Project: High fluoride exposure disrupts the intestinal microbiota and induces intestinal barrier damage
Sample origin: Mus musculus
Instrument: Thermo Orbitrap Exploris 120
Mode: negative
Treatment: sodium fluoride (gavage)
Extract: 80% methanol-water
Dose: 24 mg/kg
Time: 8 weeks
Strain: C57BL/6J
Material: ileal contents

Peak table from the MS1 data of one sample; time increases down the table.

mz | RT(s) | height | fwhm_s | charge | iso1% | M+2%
487.235 | 261 | 1.3e6 | 4 | - | - | -
533.302 | 261 | 1.3e6 | 4 | - | - | -
441.175 | 261 | 9.3e5 | 1 | - | - | -
625.357 | 261 | 8.3e5 | 4 | - | - | -
160.842 | 261 | 5.3e5 | 2 | - | - | -
74.155 | 261 | 4.7e5 | 4 | - | - | -
393.194 | 262 | 3.1e6 | 5 | - | - | -
162.839 | 262 | 6.8e5 | 3 | - | - | -
485.276 | 262 | 5.8e5 | 2 | - | - | -
568.296 | 262 | 5.8e5 | 8 | - | - | -
177.040 | 262 | 5.6e5 | 7 | - | - | -
594.210 | 262 | 5.4e5 | 6 | - | - | -
350.005 | 262 | 5.4e5 | 4 | - | - | -
124.069 | 262 | 4.8e5 | 3 | - | - | -
429.212 | 262 | 1.6e6 | 3 | - | - | -
656.272 | 262 | 1.2e6 | 3 | - | - | -
639.298 | 262 | 1.1e6 | 7 | - | - | -
403.269 | 262 | 2.9e6 | 3 | 1 | 28 | -
596.198 | 262 | 1.4e6 | 5 | 1 | 48 | -
473.256 | 262 | 8.6e5 | 4 | - | - | -
128.035 | 262 | 4.7e5 | 1 | - | - | -
365.232 | 263 | 1.5e6 | 2 | - | - | -
298.617 | 263 | 1.0e6 | 4 | - | - | -
361.201 | 263 | 7.3e5 | 2 | - | - | -
525.251 | 263 | 6.5e5 | 3 | - | - | -
503.249 | 263 | 5.0e5 | 2 | - | - | -
536.279 | 263 | 4.2e5 | 3 | - | - | -
345.227 | 263 | 2.9e6 | 2 | 1 | 23 | -
621.799 | 263 | 1.6e6 | 4 | 2 | 89 | -
609.363 | 263 | 8.1e5 | 2 | - | - | -
460.728 | 263 | 7.8e5 | 3 | 2 | 60 | -
502.290 | 263 | 7.3e5 | 4 | - | - | -
485.221 | 263 | 7.1e5 | 3 | - | - | -
428.210 | 263 | 5.8e5 | 2 | - | - | -
478.316 | 263 | 2.6e6 | 4 | - | - | -
701.310 | 263 | 1.7e6 | 3 | - | - | -
704.329 | 263 | 1.6e6 | 6 | - | - | -
416.210 | 263 | 6.7e5 | 3 | - | - | -
623.342 | 263 | 6.0e5 | 3 | - | - | -
569.276 | 263 | 4.2e5 | 3 | - | - | -
